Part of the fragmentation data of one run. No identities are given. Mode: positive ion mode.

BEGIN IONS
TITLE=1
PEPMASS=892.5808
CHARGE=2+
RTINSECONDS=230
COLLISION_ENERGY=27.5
133.086 41
135.720 7
138.473 6
145.186 6
146.982 6
177.112 11
184.074 99
185.077 12
248.837 8
265.930 7
309.280 100
525.379 11
933.553 11
END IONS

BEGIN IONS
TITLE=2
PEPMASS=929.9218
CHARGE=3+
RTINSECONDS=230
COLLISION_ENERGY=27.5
284.729 31
309.278 53
311.296 100
1161.432 49
1386.862 49
1522.851 50
END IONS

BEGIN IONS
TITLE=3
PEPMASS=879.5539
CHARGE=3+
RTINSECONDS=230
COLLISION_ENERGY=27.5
195.878 47
222.165 44
295.762 52
309.275 69
330.723 51
337.309 59
415.776 59
428.175 69
546.365 100
808.244 66
1993.363 81
2400.680 83
END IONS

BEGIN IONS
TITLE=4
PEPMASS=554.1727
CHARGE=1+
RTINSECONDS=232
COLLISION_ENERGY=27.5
57.000 31
91.952 100
104.107 83
184.074 90
END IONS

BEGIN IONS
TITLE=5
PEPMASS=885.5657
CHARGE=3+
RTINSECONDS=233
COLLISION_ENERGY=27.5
260.950 20
309.281 68
311.296 100
324.453 24
326.957 21
354.467 21
378.426 26
436.476 29
587.150 25
920.952 32
END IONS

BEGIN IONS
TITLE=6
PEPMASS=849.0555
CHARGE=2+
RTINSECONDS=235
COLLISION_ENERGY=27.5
118.876 12
133.087 100
133.095 18
139.129 16
163.292 15
177.113 46
178.876 19
205.559 18
309.281 99
310.285 27
347.622 23
365.013 23
END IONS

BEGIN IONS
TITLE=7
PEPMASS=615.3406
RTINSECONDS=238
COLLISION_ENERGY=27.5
91.948 66
91.954 100
104.107 53
283.778 28
299.721 27
488.283 51
END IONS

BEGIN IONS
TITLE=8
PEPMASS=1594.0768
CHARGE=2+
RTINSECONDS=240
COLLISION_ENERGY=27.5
341.306 2
487.281 66
488.284 18
538.389 5
546.355 100
547.358 33
1069.720 11
1070.723 9
END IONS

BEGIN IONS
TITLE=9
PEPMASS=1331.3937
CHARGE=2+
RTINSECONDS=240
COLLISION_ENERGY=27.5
341.306 2
487.281 80
488.284 12
538.389 3
546.355 100
547.358 17
1069.721 9
1070.719 3
END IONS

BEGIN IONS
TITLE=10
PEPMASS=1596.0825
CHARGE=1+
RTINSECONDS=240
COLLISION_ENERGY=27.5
146.982 8
198.090 3
304.017 3
342.310 3
368.531 3
487.281 100
487.351 3
488.285 76
489.288 39
490.294 8
493.872 4
538.390 4
546.355 75
547.358 73
548.360 27
549.365 7
1493.130 4
END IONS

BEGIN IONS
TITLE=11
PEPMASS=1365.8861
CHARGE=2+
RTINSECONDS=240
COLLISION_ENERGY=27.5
487.281 68
487.353 3
488.288 7
538.389 2
546.355 100
547.358 17
988.609 3
1069.723 15
1070.731 4
END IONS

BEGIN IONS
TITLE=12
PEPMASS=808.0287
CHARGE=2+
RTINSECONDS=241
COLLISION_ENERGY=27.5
114.795 41
149.847 50
184.074 100
193.625 58
222.370 68
246.471 65
353.943 82
487.274 84
563.111 85
623.741 77
1307.778 88
END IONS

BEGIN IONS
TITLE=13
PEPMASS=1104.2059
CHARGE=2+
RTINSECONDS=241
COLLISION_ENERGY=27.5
251.014 2
282.708 2
308.789 2
339.790 3
341.308 5
468.327 2
487.281 90
488.283 19
546.355 100
547.357 23
739.989 3
1069.721 7
1070.715 3
1791.688 4
1809.530 3
END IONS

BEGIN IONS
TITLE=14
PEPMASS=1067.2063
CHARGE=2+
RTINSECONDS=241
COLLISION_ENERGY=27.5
184.073 45
232.185 21
241.750 20
303.045 22
362.829 28
382.026 32
404.540 27
506.358 60
538.389 61
543.346 58
543.850 37
593.020 31
982.590 100
983.587 42
1220.267 36
1240.490 36
1436.053 37
1505.963 38
END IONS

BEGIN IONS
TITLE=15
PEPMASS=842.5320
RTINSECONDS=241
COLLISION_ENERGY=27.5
89.060 56
91.950 100
133.086 22
157.907 18
207.198 24
385.952 22
566.485 20
736.919 21
737.608 25
744.704 24
805.270 24
END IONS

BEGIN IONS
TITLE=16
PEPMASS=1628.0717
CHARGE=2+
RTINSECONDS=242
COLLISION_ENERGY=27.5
487.280 57
488.287 13
538.392 5
546.355 100
547.358 29
651.088 2
747.732 3
798.783 2
1069.718 16
1070.728 12
1299.242 2
END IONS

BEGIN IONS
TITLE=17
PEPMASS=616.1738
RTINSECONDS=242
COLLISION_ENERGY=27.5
91.953 14
100.002 5
257.802 5
471.304 5
551.145 5
557.167 29
616.178 100
END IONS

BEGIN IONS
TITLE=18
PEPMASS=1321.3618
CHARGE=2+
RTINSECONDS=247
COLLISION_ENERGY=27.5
181.504 5
206.469 5
218.174 5
284.354 6
487.280 82
488.283 11
509.003 7
546.355 100
547.363 16
1132.417 9
1241.413 9
1367.565 10
1655.064 9
2455.329 9
END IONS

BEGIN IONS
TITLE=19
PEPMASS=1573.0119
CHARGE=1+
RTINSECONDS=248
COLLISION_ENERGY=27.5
115.966 8
117.510 9
139.595 10
145.503 9
149.660 9
242.446 13
328.748 13
409.283 13
487.281 100
488.287 23
546.358 52
547.360 32
718.989 17
1244.865 17
1385.984 18
END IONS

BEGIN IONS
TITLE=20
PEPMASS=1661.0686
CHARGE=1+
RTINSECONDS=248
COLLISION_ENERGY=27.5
140.379 9
144.146 10
151.329 11
182.923 11
253.849 13
262.311 15
306.682 15
472.176 17
487.283 69
501.644 17
546.352 100
988.612 22
END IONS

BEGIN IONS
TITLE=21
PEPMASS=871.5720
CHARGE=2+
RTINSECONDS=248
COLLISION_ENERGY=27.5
131.071 6
133.086 35
133.395 6
160.805 6
162.810 6
177.112 10
184.073 11
193.475 7
206.116 7
244.396 6
261.563 6
303.480 8
309.279 14
311.295 100
341.967 8
342.228 9
433.398 9
442.952 10
END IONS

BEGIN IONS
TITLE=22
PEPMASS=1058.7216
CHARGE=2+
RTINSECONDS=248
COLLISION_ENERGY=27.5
146.479 49
164.000 56
174.546 63
204.689 53
251.533 62
263.824 63
366.590 93
768.811 86
917.760 94
961.233 100
1045.504 82
1230.992 91
END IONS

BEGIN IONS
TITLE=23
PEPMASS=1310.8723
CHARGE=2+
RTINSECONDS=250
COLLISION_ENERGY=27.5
443.495 55
487.285 100
818.546 58
905.078 55
1003.175 68
1027.181 56
1564.839 61
1580.419 58
1600.455 59
1649.877 58
1705.600 61
1875.378 67
1931.774 57
1975.628 73
2011.287 66
2156.181 69
2438.579 55
2528.274 61
END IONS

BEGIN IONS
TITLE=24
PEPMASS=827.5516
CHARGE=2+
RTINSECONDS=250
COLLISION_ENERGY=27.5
129.701 7
133.086 31
138.778 7
139.319 6
145.511 7
166.851 7
177.112 8
179.824 6
184.075 9
189.473 7
240.493 8
309.281 27
311.294 100
312.299 25
601.146 10
630.905 12
1463.508 13
END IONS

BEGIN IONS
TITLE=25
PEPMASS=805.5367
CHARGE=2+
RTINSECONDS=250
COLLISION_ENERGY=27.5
132.909 7
133.086 36
177.112 11
179.735 6
275.821 9
304.901 8
309.280 10
311.295 100
325.840 9
353.653 12
555.348 12
604.450 11
683.674 9
695.322 12
929.920 10
END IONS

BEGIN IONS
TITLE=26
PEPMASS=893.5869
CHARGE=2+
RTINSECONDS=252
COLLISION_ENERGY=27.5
133.086 71
164.652 29
177.114 27
189.164 28
198.850 28
259.893 28
302.377 33
309.280 100
311.295 96
320.373 31
373.692 36
558.413 37
1032.084 50
END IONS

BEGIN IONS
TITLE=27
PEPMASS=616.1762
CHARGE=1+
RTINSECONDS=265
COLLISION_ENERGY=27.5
53.076 12
91.951 50
291.817 14
318.997 16
557.167 32
616.177 100
END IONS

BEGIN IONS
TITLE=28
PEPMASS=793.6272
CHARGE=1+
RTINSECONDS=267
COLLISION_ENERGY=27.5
81.019 43
89.060 100
91.949 77
133.087 59
147.175 39
193.008 43
342.221 39
END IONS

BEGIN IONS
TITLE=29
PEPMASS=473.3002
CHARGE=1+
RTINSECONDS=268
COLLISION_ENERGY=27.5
91.949 87
91.954 72
110.918 57
163.118 61
404.945 61
473.298 100
END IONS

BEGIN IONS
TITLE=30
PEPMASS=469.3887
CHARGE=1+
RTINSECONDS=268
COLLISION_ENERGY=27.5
61.015 41
63.017 37
77.054 53
91.952 100
101.874 47
214.975 47
300.880 43
333.023 46
END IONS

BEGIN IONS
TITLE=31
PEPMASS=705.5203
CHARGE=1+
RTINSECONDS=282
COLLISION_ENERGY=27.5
62.060 26
63.008 11
78.006 12
91.951 49
135.169 12
184.074 36
219.174 41
346.333 100
END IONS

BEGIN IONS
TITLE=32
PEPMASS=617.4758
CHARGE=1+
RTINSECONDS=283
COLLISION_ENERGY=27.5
60.935 5
82.010 4
91.952 11
117.133 5
197.842 5
206.175 5
278.731 6
337.235 6
379.466 5
599.468 23
617.479 100
END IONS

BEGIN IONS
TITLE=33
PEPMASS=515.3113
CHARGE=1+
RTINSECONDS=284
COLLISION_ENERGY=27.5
60.003 21
91.953 97
103.047 24
123.094 25
132.937 23
146.982 43
174.853 23
369.335 45
441.046 29
515.308 100
END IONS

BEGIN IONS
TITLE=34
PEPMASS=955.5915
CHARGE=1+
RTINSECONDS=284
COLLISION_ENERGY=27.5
87.044 13
89.060 33
91.949 18
91.954 19
125.152 9
133.086 21
309.278 15
421.890 10
584.526 10
601.278 12
614.271 12
955.595 100
END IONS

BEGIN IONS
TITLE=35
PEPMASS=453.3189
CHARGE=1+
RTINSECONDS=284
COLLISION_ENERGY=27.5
57.070 5
91.952 14
95.086 9
453.320 100
END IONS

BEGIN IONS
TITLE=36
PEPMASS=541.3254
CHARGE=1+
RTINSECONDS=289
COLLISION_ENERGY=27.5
90.068 25
91.949 63
91.954 45
103.116 30
133.821 30
271.883 31
290.838 37
541.323 100
END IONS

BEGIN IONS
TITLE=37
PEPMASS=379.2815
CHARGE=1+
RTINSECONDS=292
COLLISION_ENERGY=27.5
91.953 31
156.983 17
180.862 22
331.028 18
379.283 100
END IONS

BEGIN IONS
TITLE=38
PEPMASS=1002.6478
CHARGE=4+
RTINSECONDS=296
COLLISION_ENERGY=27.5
276.808 10
307.261 13
309.280 100
310.285 12
835.376 17
870.609 16
2788.957 19
3131.694 18
END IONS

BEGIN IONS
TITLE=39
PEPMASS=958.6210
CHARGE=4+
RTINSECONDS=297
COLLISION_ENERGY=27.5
275.146 10
301.881 10
307.261 16
309.280 100
310.283 19
371.227 16
424.658 10
510.383 12
694.329 13
701.054 11
703.808 12
759.450 13
877.303 13
2456.755 20
2520.212 14
2722.571 15
END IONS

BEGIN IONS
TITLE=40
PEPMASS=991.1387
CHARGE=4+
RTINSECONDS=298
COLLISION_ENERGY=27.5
307.263 17
309.279 100
548.166 15
548.882 14
1036.954 17
1040.551 15
1552.131 20
1842.362 17
2059.288 17
2190.091 18
2633.039 19
3925.704 19
END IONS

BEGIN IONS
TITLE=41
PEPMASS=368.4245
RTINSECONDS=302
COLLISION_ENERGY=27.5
60.081 1
69.089 1
75.925 1
91.951 6
260.954 1
301.087 1
368.426 100
END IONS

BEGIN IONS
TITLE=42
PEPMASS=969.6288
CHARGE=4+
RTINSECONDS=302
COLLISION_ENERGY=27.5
307.266 14
309.279 100
310.284 36
327.202 13
371.227 13
508.221 19
664.189 13
2949.714 17
END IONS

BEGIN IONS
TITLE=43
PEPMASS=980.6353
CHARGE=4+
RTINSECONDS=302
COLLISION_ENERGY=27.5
307.266 18
309.280 100
310.282 18
415.256 14
506.798 13
508.303 17
822.070 14
926.326 13
936.514 13
1394.201 15
1593.240 18
3528.596 16
END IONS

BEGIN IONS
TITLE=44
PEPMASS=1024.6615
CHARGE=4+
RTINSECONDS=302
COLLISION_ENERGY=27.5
307.264 16
309.279 100
310.284 32
342.290 17
360.200 12
444.346 16
2770.292 27
END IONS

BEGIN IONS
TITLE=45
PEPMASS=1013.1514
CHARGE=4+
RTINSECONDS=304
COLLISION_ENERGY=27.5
307.265 18
309.280 100
310.282 23
393.826 12
508.388 14
571.226 12
608.784 12
623.094 11
670.964 11
692.060 12
702.356 13
1041.610 15
1445.131 15
1738.841 15
2220.344 14
2856.827 14
2864.530 14
3885.672 17
END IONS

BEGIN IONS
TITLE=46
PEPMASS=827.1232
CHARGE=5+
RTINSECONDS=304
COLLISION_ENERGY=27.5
283.264 11
309.280 100
310.283 17
686.531 12
2825.510 15
3163.257 17
END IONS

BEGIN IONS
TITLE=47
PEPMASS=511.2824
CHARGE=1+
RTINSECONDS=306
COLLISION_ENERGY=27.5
75.042 10
91.948 25
91.954 19
104.107 13
142.939 100
225.005 14
359.445 13
491.858 12
END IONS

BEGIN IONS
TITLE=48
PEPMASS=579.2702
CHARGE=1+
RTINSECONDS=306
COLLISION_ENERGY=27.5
91.953 32
104.108 20
142.939 35
151.101 9
163.122 9
164.921 100
175.031 11
184.075 28
341.885 9
END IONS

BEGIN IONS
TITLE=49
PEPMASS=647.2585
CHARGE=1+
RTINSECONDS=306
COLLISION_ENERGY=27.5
52.045 2
61.968 2
91.952 6
142.939 28
164.921 100
176.920 3
232.909 51
370.279 4
END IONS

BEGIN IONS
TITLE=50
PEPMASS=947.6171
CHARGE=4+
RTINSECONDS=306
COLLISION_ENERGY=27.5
260.895 7
273.043 9
301.104 9
309.279 100
310.283 15
338.878 10
462.095 10
545.556 9
602.254 11
633.084 11
1604.163 12
1792.403 12
2695.003 13
END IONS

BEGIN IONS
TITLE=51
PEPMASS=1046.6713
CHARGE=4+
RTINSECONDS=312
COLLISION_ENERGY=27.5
309.279 100
310.284 22
794.705 13
2314.159 17
3752.824 19
4173.189 21
END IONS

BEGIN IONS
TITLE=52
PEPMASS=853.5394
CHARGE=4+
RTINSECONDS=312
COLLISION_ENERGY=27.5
234.583 11
283.264 27
309.279 100
310.283 19
358.447 13
423.665 14
650.100 14
674.609 14
1463.959 17
2216.485 19
END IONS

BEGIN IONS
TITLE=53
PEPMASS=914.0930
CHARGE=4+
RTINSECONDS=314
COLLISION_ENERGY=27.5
295.406 12
307.264 20
309.279 100
310.284 29
372.136 11
398.738 11
508.175 20
588.392 12
1818.472 14
2470.749 15
2570.110 16
3160.198 17
END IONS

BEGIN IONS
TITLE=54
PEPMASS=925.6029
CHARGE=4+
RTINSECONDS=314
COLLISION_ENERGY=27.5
262.680 7
309.280 100
310.283 24
327.200 9
353.253 8
459.914 9
508.300 15
1371.758 11
END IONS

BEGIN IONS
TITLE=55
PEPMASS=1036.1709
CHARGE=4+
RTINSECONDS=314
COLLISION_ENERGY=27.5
304.556 8
309.279 100
310.284 20
358.616 8
415.257 16
426.370 10
508.282 11
634.714 10
809.349 12
887.496 14
1278.321 14
1445.382 12
2634.604 13
END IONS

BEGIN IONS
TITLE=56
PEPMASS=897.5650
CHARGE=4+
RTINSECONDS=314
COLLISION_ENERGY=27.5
299.112 13
302.361 14
309.279 100
310.284 20
330.307 12
657.048 19
660.166 16
1272.785 17
1280.489 18
1594.963 25
END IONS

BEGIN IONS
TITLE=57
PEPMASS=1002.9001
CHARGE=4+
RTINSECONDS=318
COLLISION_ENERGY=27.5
283.176 5
307.267 5
309.280 100
309.315 7
310.283 24
311.286 7
364.599 6
415.258 7
508.318 11
595.314 7
1372.403 8
2802.429 9
END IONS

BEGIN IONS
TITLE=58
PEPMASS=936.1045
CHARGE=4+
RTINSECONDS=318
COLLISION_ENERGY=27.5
309.280 100
310.284 17
415.176 46
416.181 20
471.238 48
472.241 36
527.300 40
528.307 48
563.231 13
564.236 15
581.247 13
582.244 38
619.301 12
620.297 21
638.308 28
676.356 31
732.418 25
3133.049 11
END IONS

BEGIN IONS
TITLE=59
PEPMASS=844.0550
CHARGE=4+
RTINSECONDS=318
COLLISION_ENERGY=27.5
235.371 9
267.268 10
268.950 9
293.749 11
295.004 10
307.264 19
309.111 10
309.279 100
310.282 17
346.822 11
398.587 12
416.639 10
443.650 13
508.524 13
1244.062 19
1690.302 16
END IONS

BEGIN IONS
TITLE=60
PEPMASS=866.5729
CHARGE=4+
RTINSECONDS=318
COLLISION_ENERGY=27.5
309.279 100
310.284 15
363.634 6
508.340 10
513.167 6
940.858 7
966.403 7
1395.202 8
1900.049 9
END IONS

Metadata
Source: Mus musculus
Mass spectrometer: Thermo Q Exactive Orbitrap
Study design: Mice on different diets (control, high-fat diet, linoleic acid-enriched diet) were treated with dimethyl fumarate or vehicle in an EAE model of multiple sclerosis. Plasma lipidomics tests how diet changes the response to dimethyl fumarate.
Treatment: dimethyl fumarate
Material: blood plasma
Medium: high-fat diet
This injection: sample source: Plasma; diet: HFD
Dataset: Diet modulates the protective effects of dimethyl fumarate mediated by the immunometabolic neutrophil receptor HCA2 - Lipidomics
